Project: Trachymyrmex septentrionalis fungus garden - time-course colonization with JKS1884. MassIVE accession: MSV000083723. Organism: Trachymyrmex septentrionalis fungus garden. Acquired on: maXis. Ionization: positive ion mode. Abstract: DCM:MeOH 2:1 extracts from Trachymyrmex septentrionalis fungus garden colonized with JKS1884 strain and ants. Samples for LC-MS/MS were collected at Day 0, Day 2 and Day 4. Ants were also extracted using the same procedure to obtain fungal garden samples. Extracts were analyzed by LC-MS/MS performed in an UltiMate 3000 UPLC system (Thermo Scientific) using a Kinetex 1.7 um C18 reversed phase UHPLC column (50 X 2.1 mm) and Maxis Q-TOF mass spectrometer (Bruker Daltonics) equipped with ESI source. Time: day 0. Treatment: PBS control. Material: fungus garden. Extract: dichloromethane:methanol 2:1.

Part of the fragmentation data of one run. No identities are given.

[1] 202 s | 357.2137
99.0487:8%,115.0423:5%,119.0908:8%,123.1195:20%,133.1006:5%,140.1494:6%,143.0863:6%,143.0984:8%,145.0539:10%,147.1213:7%,
159.0684:36%,188.1148:5%,198.1193:6%,199.1435:5%,202.1086:74%,216.1247:100%,217.1258:15%,233.1216:7%,236.0843:6%,291.1873:6%,
324.2172:16%,337.1591:6%

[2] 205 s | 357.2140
99.0498:7%,102.0967:6%,123.1203:18%,125.1028:8%,140.1485:7%,143.0969:9%,145.0558:12%,159.0668:34%,187.1489:6%,199.1821:17%,
202.1076:82%,203.1095:11%,214.0897:5%,216.1236:100%,217.1286:18%,218.1256:7%,227.1893:6%,229.1588:5%,245.1501:10%,245.1852:6%,
324.2171:7%,355.1729:6%

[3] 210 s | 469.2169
103.0485:7%,105.0762:4%,120.0853:18%,132.0852:44%,133.0534:100%,133.0880:7%,134.0557:8%,144.1055:4%,159.0854:3%,178.0878:18%,
179.0903:2%,217.1731:4%,227.1448:3%,231.1431:3%,251.1209:2%,264.1229:5%,291.1696:7%,292.1185:21%,293.1219:5%,310.1285:54%,
311.1292:7%,467.2149:2%

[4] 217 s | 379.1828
107.0894:4%,119.0929:4%,145.1038:5%,159.1192:6%,166.0513:12%,171.1192:4%,178.0521:24%,179.0502:4%,202.1073:4%,204.0674:5%,
220.0601:6%,220.0968:100%,221.1024:18%,233.1232:4%,234.1133:36%,235.1217:8%,241.1598:4%,245.2282:4%,293.1400:4%,315.1628:8%,
377.1903:12%,379.1811:6%

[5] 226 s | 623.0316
269.9379:4%,287.9465:5%,289.9437:7%,290.9296:4%,291.9391:4%,331.9545:12%,333.9494:4%,351.9604:10%,353.9559:4%,373.9629:4%,
393.9709:25%,413.9770:15%,415.9732:14%,455.9870:18%,457.9836:7%,475.9937:24%,477.9891:38%,478.9857:4%,540.0059:100%,541.0076:11%,
558.0162:34%,623.0316:91%

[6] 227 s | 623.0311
269.9378:4%,287.9471:4%,289.9418:6%,290.9273:4%,291.9376:4%,331.9538:11%,351.9599:9%,353.9553:5%,393.9698:22%,395.9665:5%,
413.9759:15%,415.9722:14%,455.9877:19%,457.9821:6%,475.9930:25%,477.9885:40%,478.9822:5%,540.0054:100%,541.0079:13%,558.0156:34%,
559.0196:4%,623.0319:96%

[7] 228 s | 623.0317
287.9482:4%,289.9418:7%,291.9384:4%,331.9537:11%,333.9503:4%,351.9597:9%,353.9546:5%,373.9650:4%,393.9694:22%,395.9656:4%,
413.9769:14%,415.9701:14%,455.9868:20%,457.9806:6%,475.9925:22%,477.9886:39%,478.9877:4%,540.0056:100%,541.0079:11%,558.0157:32%,
623.0318:92%

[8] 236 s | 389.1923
123.1219:9%,138.9907:8%,149.0255:8%,149.0981:10%,163.0986:8%,166.0511:17%,177.1287:9%,178.0535:34%,197.1234:11%,202.1091:8%,
203.1646:8%,232.0954:58%,233.1027:10%,247.9285:8%,255.1865:8%,259.2002:11%,295.1593:9%,313.1741:25%,343.1846:15%,372.1931:8%,
387.1736:21%,389.1917:100%

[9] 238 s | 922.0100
144.1040:3%,220.0641:4%,243.0248:4%,272.0701:4%,303.1229:14%,331.1867:5%,375.2186:3%,401.1727:5%,425.0993:3%,466.1812:3%,
481.1290:5%,483.1287:3%,539.2725:3%,575.2363:5%,627.2533:3%,663.1537:4%,677.9870:4%,715.8171:5%,789.9930:5%,801.3475:3%,
883.5766:5%,922.0140:100%

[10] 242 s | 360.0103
119.0918:29%,145.0668:31%,147.0776:31%,175.1106:32%,201.1281:54%,203.1081:97%,207.1147:30%,212.1254:30%,212.1522:30%,213.1260:31%,
214.0879:45%,223.1266:32%,225.1311:74%,239.1436:51%,241.1237:33%,255.1634:55%,257.1582:42%,283.1676:100%,315.1555:69%,317.1750:44%,
332.1953:32%,352.1479:33%

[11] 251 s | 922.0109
175.0783:3%,197.1413:4%,213.1259:3%,265.0873:4%,270.1252:3%,274.1389:3%,303.1182:28%,304.1225:3%,325.1063:4%,327.2279:3%,
363.0333:3%,367.1785:3%,391.1170:3%,393.2446:3%,559.3155:3%,643.9821:5%,644.0201:13%,678.0148:4%,781.3167:4%,874.4661:3%,
882.5525:3%,922.0120:100%

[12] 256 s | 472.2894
99.0493:17%,101.0299:12%,123.1198:44%,124.1253:11%,145.0550:30%,159.0700:17%,162.0727:15%,201.1167:14%,202.1098:60%,216.1241:100%,
217.1258:18%,218.1349:11%,242.1327:10%,243.1282:11%,258.1727:46%,259.1782:17%,324.2202:24%,325.2251:19%,331.1862:14%,355.0819:10%,
371.2216:51%,372.2129:13%

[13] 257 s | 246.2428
96.0908:5%,102.0964:5%,107.0459:5%,121.0316:4%,138.9911:5%,147.0854:5%,149.9803:4%,154.0715:5%,159.1191:5%,161.0191:4%,
175.0788:6%,188.9760:6%,200.1944:5%,201.1628:6%,202.2201:6%,211.1411:5%,217.0881:5%,223.0612:5%,228.2347:15%,229.2396:6%,
244.1707:4%,246.2420:100%

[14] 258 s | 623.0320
287.9472:4%,289.9432:6%,290.9281:4%,291.9398:4%,329.9566:4%,331.9538:12%,333.9495:5%,351.9597:10%,353.9553:5%,393.9698:23%,
395.9652:5%,413.9768:15%,415.9714:14%,455.9860:20%,457.9840:7%,475.9929:24%,477.9890:38%,478.9883:4%,540.0053:100%,541.0093:12%,
558.0165:36%,623.0322:89%

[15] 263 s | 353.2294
97.0362:6%,123.1182:7%,149.1326:11%,157.1008:6%,159.1147:10%,163.1172:8%,175.1266:7%,185.1342:9%,195.1112:6%,199.1467:11%,
225.1622:7%,227.1829:11%,229.0658:13%,229.1715:8%,238.1688:5%,241.1703:5%,245.1990:5%,275.2112:10%,287.2008:11%,289.1761:6%,
307.2016:5%,353.2278:100%

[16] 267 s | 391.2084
132.0485:5%,133.1035:5%,138.1056:5%,139.0789:5%,141.0878:7%,144.1000:5%,147.1209:6%,149.0285:18%,195.9521:5%,225.0462:5%,
232.1722:38%,233.1728:7%,239.0637:5%,262.1734:8%,265.1030:6%,293.2155:5%,309.1778:5%,344.0731:5%,373.9653:6%,389.1526:5%,
389.1974:6%,391.2057:100%

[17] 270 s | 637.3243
102.0598:9%,119.0893:8%,166.0901:7%,171.1152:8%,177.0547:7%,194.1281:7%,229.1625:11%,268.0965:100%,269.0972:15%,270.1061:7%,
280.0856:8%,296.0892:75%,297.1018:18%,347.1848:9%,355.2413:8%,375.2082:9%,409.1790:22%,538.2429:10%,582.0048:8%,602.0228:25%,
635.3254:7%,635.3685:10%

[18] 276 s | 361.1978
96.0928:5%,102.1008:5%,107.0714:7%,117.0728:5%,120.0915:12%,121.1101:6%,133.1019:8%,149.1353:9%,175.1112:6%,177.0923:13%,
189.1135:8%,202.1051:10%,215.1772:6%,217.0846:6%,225.1144:9%,246.0967:7%,257.1659:5%,343.0579:5%,343.1874:5%,359.2108:5%,
359.2542:6%,361.1944:100%

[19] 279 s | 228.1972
95.0912:11%,97.0342:6%,97.1091:6%,97.9983:5%,107.0904:5%,124.0909:6%,146.0657:5%,147.1199:5%,159.0832:7%,166.0683:5%,
172.1399:7%,181.1062:5%,184.0846:6%,187.0774:100%,188.0765:10%,189.0867:7%,193.1246:8%,196.0833:6%,199.0711:7%,211.1365:5%,
212.0734:5%,213.0955:7%

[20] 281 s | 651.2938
135.1209:4%,161.0627:6%,177.0587:5%,186.0961:4%,187.0834:5%,189.0933:4%,193.0924:4%,216.1270:4%,222.1701:4%,233.1242:5%,
247.0929:7%,269.1956:6%,285.0921:6%,315.1543:12%,321.1367:4%,337.1443:100%,338.1466:16%,339.1602:5%,351.2111:5%,355.1467:6%,
381.1800:4%,410.2144:5%

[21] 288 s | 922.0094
125.0985:6%,147.0465:4%,149.0523:4%,188.0898:6%,219.1348:4%,253.0822:4%,257.1094:4%,257.1582:4%,287.0598:11%,300.9984:4%,
303.1259:5%,347.1325:5%,369.0892:4%,378.2307:4%,414.1880:4%,427.2518:6%,464.2294:4%,474.2174:4%,523.3118:4%,548.2957:5%,
677.9901:4%,922.0137:100%

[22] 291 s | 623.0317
269.9366:5%,287.9485:5%,289.9435:7%,290.9289:4%,291.9394:4%,331.9549:13%,333.9507:4%,351.9593:9%,353.9539:5%,393.9694:22%,
395.9654:5%,413.9766:15%,415.9726:15%,455.9878:22%,457.9831:6%,475.9934:21%,477.9886:44%,478.9877:5%,540.0056:100%,541.0084:11%,
558.0163:34%,623.0324:96%

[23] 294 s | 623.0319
269.9380:5%,287.9469:5%,289.9433:7%,290.9271:4%,329.9581:5%,331.9528:11%,351.9597:8%,353.9553:4%,373.9634:4%,393.9698:22%,
395.9633:4%,413.9758:15%,415.9718:15%,455.9868:20%,457.9819:7%,475.9935:25%,477.9888:36%,478.9880:4%,540.0056:100%,541.0085:12%,
558.0171:33%,623.0317:94%

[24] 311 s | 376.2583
125.0746:1%,126.0592:1%,191.1209:1%,208.1464:3%,209.1297:17%,210.1256:2%,218.1301:6%,219.1143:2%,274.1911:1%,275.1758:8%,
276.1790:1%,292.2016:24%,293.1868:15%,294.1890:3%,302.1859:29%,303.1890:5%,343.2255:1%,358.2473:3%,359.2512:1%,376.2583:100%

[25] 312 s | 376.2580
125.0744:2%,126.0591:2%,191.1189:1%,208.1453:4%,209.1295:19%,210.1286:2%,218.1300:8%,219.1149:2%,274.1914:2%,275.1753:10%,
276.1779:2%,292.2014:27%,293.1868:17%,294.1893:2%,302.1856:33%,303.1884:6%,304.1914:1%,343.2260:1%,358.2485:3%,376.2578:100%

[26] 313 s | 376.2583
125.0745:3%,126.0571:2%,191.1188:1%,208.1458:5%,209.1289:28%,210.1271:2%,211.1161:1%,218.1296:11%,219.1145:4%,260.1528:1%,
274.1915:2%,275.1748:13%,276.1772:2%,292.2013:35%,293.1868:19%,294.1885:3%,302.1850:38%,303.1877:7%,343.2200:1%,358.2469:3%,
359.2541:1%,376.2575:100%

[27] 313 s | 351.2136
105.0716:2%,133.1090:2%,149.0889:3%,175.1568:3%,181.0375:2%,187.0616:2%,202.1102:2%,203.0626:2%,207.1000:7%,209.0512:4%,
211.0950:20%,219.1186:2%,225.0719:4%,227.0667:6%,228.0648:4%,239.0970:2%,245.0699:8%,249.1364:2%,257.2314:2%,263.0768:2%,
264.0723:2%,351.2120:100%

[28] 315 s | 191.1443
103.0615:11%,104.0668:5%,105.0749:8%,106.0823:3%,107.0535:100%,108.0568:7%,113.1071:5%,121.0699:34%,122.0697:4%,132.0590:18%,
133.0653:16%,133.1083:4%,135.0856:12%,143.0574:3%,144.0642:4%,145.0646:5%,146.0735:16%,149.0897:4%,149.1008:5%,150.1022:9%,
161.0985:17%,162.0995:5%

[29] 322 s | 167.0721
95.0092:1%,95.0551:39%,96.0567:10%,97.0647:2%,103.0120:1%,105.0474:2%,105.0736:3%,111.0487:13%,112.0559:2%,121.0331:100%,
122.0394:10%,123.0484:24%,123.0851:2%,124.0541:3%,124.0906:3%,131.0495:1%,132.0613:1%,136.0914:1%,139.0477:3%,149.0632:10%,
150.0682:3%,151.0780:11%

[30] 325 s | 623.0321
125.9948:4%,287.9478:5%,289.9435:8%,290.9260:4%,331.9529:12%,333.9491:5%,351.9593:8%,353.9543:5%,393.9700:20%,395.9653:6%,
413.9754:15%,415.9711:14%,455.9859:18%,457.9811:7%,475.9926:21%,477.9887:37%,478.9884:5%,540.0048:100%,541.0077:12%,558.0162:35%,
559.0190:5%,623.0314:96%

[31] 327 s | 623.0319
269.9382:4%,287.9464:4%,289.9444:6%,290.9274:4%,331.9525:11%,351.9584:7%,393.9710:21%,395.9683:4%,413.9756:12%,415.9727:13%,
455.9874:17%,457.9824:5%,475.9922:19%,477.9887:39%,478.9891:4%,540.0055:100%,541.0063:12%,558.0162:33%,559.0191:4%,623.0312:97%

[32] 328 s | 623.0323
269.9366:4%,287.9473:4%,289.9412:6%,291.9389:4%,329.9578:4%,331.9538:10%,351.9611:8%,373.9617:5%,393.9688:20%,395.9653:4%,
413.9769:12%,415.9718:14%,455.9857:21%,457.9849:6%,475.9931:21%,477.9885:36%,478.9858:4%,540.0052:100%,541.0095:12%,558.0159:32%,
559.0180:5%,623.0319:96%

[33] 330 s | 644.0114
119.0549:2%,124.1252:2%,145.0678:2%,171.1175:2%,240.0979:2%,249.2332:2%,277.2128:3%,286.9850:5%,287.1262:2%,293.1287:2%,
313.1801:3%,331.1368:2%,331.1865:31%,332.1863:4%,333.1994:7%,335.2186:100%,336.2241:14%,337.2315:5%,437.2103:2%,582.0495:2%,
602.0211:3%,644.0067:4%

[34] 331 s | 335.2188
109.1038:17%,121.1066:37%,123.1221:28%,131.0899:15%,135.1193:55%,137.1359:15%,145.1059:15%,147.1198:21%,149.1354:66%,159.1198:14%,
161.1347:45%,163.1154:21%,175.1500:28%,179.1084:17%,191.1084:14%,199.1484:14%,235.1701:17%,255.2106:37%,273.2233:49%,291.2317:100%,
301.2156:64%,335.2164:67%

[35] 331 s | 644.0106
139.0343:2%,151.1186:2%,173.1509:2%,177.0522:3%,179.1822:2%,183.1207:2%,197.0602:2%,217.0169:2%,231.0843:2%,252.2692:7%,
276.1345:2%,282.2784:19%,300.2867:21%,301.2158:2%,318.2983:100%,319.3018:18%,331.1922:10%,333.2076:6%,335.2184:46%,336.2241:3%,
337.2266:2%,405.2005:2%

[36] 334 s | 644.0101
164.9415:4%,177.0774:4%,191.1003:5%,195.1313:4%,197.0153:4%,231.1554:4%,257.1834:4%,258.1482:4%,318.3005:9%,331.1872:100%,
332.1934:26%,333.2003:11%,334.2019:4%,335.2185:28%,337.1660:5%,338.2860:6%,366.1603:4%,368.1689:4%,565.0435:4%,602.0224:8%,
602.4328:4%,644.0063:19%

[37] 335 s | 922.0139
136.0825:8%,146.0967:7%,166.0900:7%,217.1293:8%,228.1043:6%,238.1124:8%,257.1239:10%,265.1198:6%,292.1335:6%,293.1333:8%,
294.1901:6%,331.1880:6%,353.1812:8%,367.1833:6%,368.1518:6%,378.1922:6%,385.1777:10%,400.1814:6%,498.2674:9%,888.4904:6%,
919.4579:7%,922.0189:100%

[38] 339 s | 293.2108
95.0921:5%,96.0562:5%,102.0964:7%,103.0615:5%,111.0853:5%,120.0633:5%,131.0921:9%,133.0990:6%,149.0982:5%,149.1350:6%,
151.1124:17%,163.1106:5%,164.1220:8%,165.1284:10%,171.1163:5%,177.1283:7%,184.0605:5%,202.1112:14%,203.1732:5%,217.1321:5%,
237.1546:6%,293.2094:100%

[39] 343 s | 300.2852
100.0810:5%,107.0891:7%,133.1076:5%,140.1454:11%,145.1058:7%,155.0882:5%,159.1191:4%,197.1323:9%,211.1498:7%,235.1571:5%,
252.2699:19%,253.1928:36%,253.2710:6%,254.1986:9%,258.1606:6%,264.2642:22%,265.2730:6%,282.2791:100%,283.2807:22%,297.0995:5%,
298.3114:8%,298.3487:6%

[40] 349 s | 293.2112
95.0824:4%,102.0938:4%,103.0659:5%,107.0895:8%,117.0762:4%,121.0677:4%,123.0502:5%,123.1186:6%,126.0594:5%,133.1031:6%,
143.0897:4%,145.0532:5%,151.1158:11%,165.1345:4%,191.1437:7%,202.1100:15%,219.1096:5%,227.1454:5%,237.1454:10%,246.1396:4%,
275.1947:6%,293.2100:100%

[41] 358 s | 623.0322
269.9372:4%,287.9478:5%,289.9431:7%,290.9286:5%,291.9407:4%,331.9539:13%,333.9492:4%,351.9596:11%,353.9562:4%,373.9632:4%,
393.9703:25%,411.9811:4%,413.9760:14%,415.9722:12%,455.9865:20%,457.9850:8%,475.9933:24%,477.9887:41%,540.0066:100%,541.0086:14%,
558.0162:32%,623.0319:92%

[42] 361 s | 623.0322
269.9364:4%,287.9468:4%,289.9438:5%,290.9276:4%,291.9388:4%,329.9575:4%,331.9530:10%,333.9467:4%,351.9580:8%,353.9557:5%,
393.9708:18%,413.9771:11%,415.9716:12%,455.9878:16%,457.9796:6%,475.9930:19%,477.9883:36%,478.9899:5%,540.0058:96%,541.0098:10%,
558.0156:35%,623.0311:100%

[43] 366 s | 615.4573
109.0751:4%,123.1165:3%,158.9744:3%,175.0726:3%,177.0553:3%,178.0900:3%,183.1503:4%,254.1360:3%,279.0703:4%,301.2151:18%,
302.2169:7%,313.1857:5%,315.1604:2%,315.1942:2%,319.2235:100%,320.2299:16%,321.0283:3%,321.1084:3%,321.2316:5%,333.1918:4%,
364.1810:3%,612.3489:3%

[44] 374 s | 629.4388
207.1000:12%,208.1011:2%,211.1450:1%,247.1314:11%,248.1422:2%,264.1398:1%,315.1542:2%,317.2072:100%,318.2113:21%,319.2198:3%,
326.2370:1%,333.1645:2%,335.2212:5%,336.2278:1%,339.1881:1%,351.1799:7%,369.1947:6%,373.1733:1%,627.3876:1%

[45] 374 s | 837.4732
102.0591:3%,142.0895:14%,143.0898:3%,199.1469:3%,215.1373:5%,257.1124:15%,258.1184:4%,266.1484:3%,271.1285:100%,272.1277:9%,
284.1579:13%,285.1604:4%,328.1856:4%,339.1989:3%,356.2211:11%,369.2124:12%,370.1926:6%,384.2120:73%,385.2114:13%,455.2578:9%,
469.2639:57%,470.2655:11%

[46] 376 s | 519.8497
118.1281:29%,184.0760:52%,184.1701:24%,200.1066:12%,212.1657:73%,213.1656:10%,242.1505:11%,257.1223:17%,269.1876:100%,270.1895:13%,
271.1444:12%,271.1794:17%,282.1826:9%,299.1719:32%,328.1972:13%,340.2583:22%,356.1916:26%,368.2528:45%,384.2237:13%,441.2784:10%,
453.3105:12%,469.2788:11%

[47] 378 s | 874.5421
282.1412:12%,296.1975:26%,300.1556:36%,381.2494:33%,412.2555:13%,413.2383:76%,414.2399:16%,498.2940:27%,509.3102:15%,512.3066:100%,
513.3094:35%,523.3220:27%,608.3751:32%,612.4047:51%,613.4088:18%,626.4183:18%,711.4075:14%,725.4205:33%,726.4192:12%,824.4873:14%,
839.5356:30%,840.5426:13%

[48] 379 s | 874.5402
184.0746:50%,256.2997:29%,296.1971:55%,300.1528:37%,355.1942:32%,381.2493:64%,399.2202:31%,413.2397:56%,440.2495:58%,498.2920:100%,
499.2931:27%,509.3061:26%,512.3060:86%,523.3157:26%,608.3768:36%,612.4138:77%,613.4093:31%,634.3871:69%,635.3883:33%,667.3816:28%,
725.4224:67%,839.5350:39%

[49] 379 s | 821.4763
102.0622:4%,127.0789:3%,142.0895:11%,169.1011:6%,207.0997:3%,257.1136:10%,261.1228:3%,268.1655:18%,271.1294:100%,272.1287:9%,
273.1440:2%,328.1893:4%,353.2132:8%,356.2166:12%,357.2108:3%,370.1946:5%,384.2123:75%,385.2162:17%,455.2404:3%,469.2651:37%,
470.2761:13%,471.2676:3%

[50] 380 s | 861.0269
184.0761:11%,256.1276:26%,296.1966:26%,313.1823:10%,355.1961:50%,356.2031:9%,381.2495:44%,440.2480:100%,441.2538:20%,442.2606:24%,
509.3057:16%,568.3098:13%,569.3152:10%,612.4084:67%,613.4092:28%,626.4224:11%,667.3807:34%,668.3793:18%,669.3812:10%,738.4174:14%,
823.4736:16%,824.4727:10%

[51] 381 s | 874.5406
184.0759:42%,296.1975:40%,300.1527:26%,355.1980:20%,381.2463:33%,413.2387:47%,440.2477:37%,498.2902:100%,499.2953:26%,509.3061:20%,
523.3263:18%,608.3748:27%,612.4074:48%,613.4161:23%,626.3510:17%,626.4250:24%,634.3890:16%,648.4038:45%,653.3651:17%,725.4241:52%,
726.4292:23%,839.5378:34%

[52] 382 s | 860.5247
256.1288:16%,296.1972:26%,355.1953:52%,356.2010:11%,381.2471:43%,382.2551:14%,440.2496:82%,441.2489:22%,442.2648:15%,509.3070:19%,
568.3071:13%,612.4074:14%,626.4224:100%,627.4240:37%,653.3607:52%,654.3646:16%,655.3782:8%,666.4277:8%,724.3993:26%,725.3979:10%,
809.4561:29%,810.4527:14%

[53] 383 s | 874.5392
296.1963:29%,300.1545:32%,327.2010:11%,381.2480:37%,412.2576:19%,413.2392:49%,414.2419:14%,440.2470:13%,498.2912:100%,499.2941:30%,
509.3076:13%,523.3248:20%,608.3787:26%,612.4093:60%,613.4089:21%,648.4020:13%,725.4215:63%,726.4229:26%,736.4344:12%,824.4885:14%,
839.5422:27%,840.5396:17%

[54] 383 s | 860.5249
256.1290:21%,296.1968:38%,355.1968:100%,381.2486:38%,382.2545:11%,440.2483:68%,441.2603:17%,442.2622:23%,454.2631:42%,509.3056:26%,
568.3145:15%,612.4022:48%,613.4107:21%,626.4257:56%,627.4221:16%,653.3619:33%,666.4188:12%,667.3859:17%,724.3895:14%,738.4156:15%,
809.4510:34%,823.4739:12%

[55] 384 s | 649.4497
96.1025:1%,107.0906:1%,120.0833:1%,121.1028:1%,159.1211:1%,165.0948:1%,166.0939:1%,175.1104:1%,178.0621:1%,184.1059:1%,
207.0945:2%,221.1174:1%,235.1316:19%,236.1367:2%,252.1340:1%,275.1181:1%,319.2229:1%,333.2010:2%,337.2334:9%,369.1913:1%,
371.2152:1%,649.4513:100%

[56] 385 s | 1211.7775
111.0893:1%,159.1171:1%,184.0771:2%,225.1208:1%,262.1286:1%,299.1684:2%,348.1970:1%,355.2290:1%,358.1692:1%,370.2073:2%,
385.1797:1%,404.2112:1%,487.2206:1%,556.2949:1%,557.2609:1%,561.2911:1%,600.7936:1%,617.3986:1%,636.3658:1%,653.0581:1%,
1209.7335:1%,1211.7784:100%

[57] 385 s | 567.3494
101.0754:22%,121.1081:3%,128.0746:17%,173.0558:2%,211.1517:3%,214.1557:6%,224.1366:3%,228.1401:3%,242.1481:4%,256.1301:100%,
257.1314:15%,258.1226:3%,270.1484:2%,297.2387:5%,341.2152:5%,355.2340:3%,369.2151:21%,435.2388:3%,482.2935:5%,483.2966:3%,
564.6428:4%,565.6560:4%

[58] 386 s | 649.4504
128.0670:2%,166.1031:2%,177.1280:7%,180.0730:2%,184.0801:2%,195.1003:2%,195.1348:2%,207.1029:2%,221.1221:2%,235.1270:5%,
247.0864:2%,317.2193:2%,319.2264:3%,320.2274:2%,333.1999:2%,333.2292:2%,337.2333:19%,338.2414:4%,339.1897:2%,351.1833:2%,
353.2004:3%,649.4516:100%

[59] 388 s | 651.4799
149.0942:4%,166.0959:6%,177.1290:28%,178.1349:3%,195.0997:4%,195.1375:9%,206.1306:4%,207.1010:100%,208.1035:6%,317.2023:3%,
319.2200:10%,320.2239:6%,335.2129:7%,337.2340:88%,338.2318:13%,339.1843:13%,339.2435:4%,340.1873:4%,341.2029:8%,353.1976:14%,
371.2048:7%,649.4363:7%

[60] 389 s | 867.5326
256.1290:28%,296.1980:57%,355.1966:100%,356.2048:15%,381.2480:71%,440.2503:100%,441.2570:30%,442.2659:22%,454.2625:65%,455.2720:28%,
496.3162:16%,509.3023:21%,568.3049:26%,612.4069:21%,626.4273:61%,627.4317:47%,666.4142:16%,667.3738:54%,668.3856:28%,681.3987:19%,
738.4165:24%,823.4698:44%

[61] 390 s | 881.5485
296.1958:20%,300.1545:35%,381.2475:28%,412.2503:16%,413.2383:61%,414.2415:18%,498.2901:33%,509.3092:15%,512.3084:100%,513.3107:21%,
523.3221:19%,608.3741:32%,612.4100:43%,613.4113:16%,626.4207:17%,639.3798:13%,640.3720:11%,725.4199:20%,739.4350:35%,740.4379:15%,
839.5297:26%,840.5453:15%

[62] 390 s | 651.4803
207.1003:100%,208.1036:11%,209.1087:1%,319.2246:3%,337.2341:30%,338.2363:7%,353.1975:1%

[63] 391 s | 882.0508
184.0761:21%,296.1955:36%,300.1566:58%,381.2424:47%,412.2582:34%,413.2365:77%,454.2661:19%,498.2876:56%,509.3104:23%,512.3077:100%,
513.3090:44%,523.3212:21%,608.3748:34%,609.3841:18%,612.3998:40%,626.4252:31%,627.4321:19%,639.3834:20%,648.4053:25%,711.4095:19%,
739.4325:25%,839.5280:25%
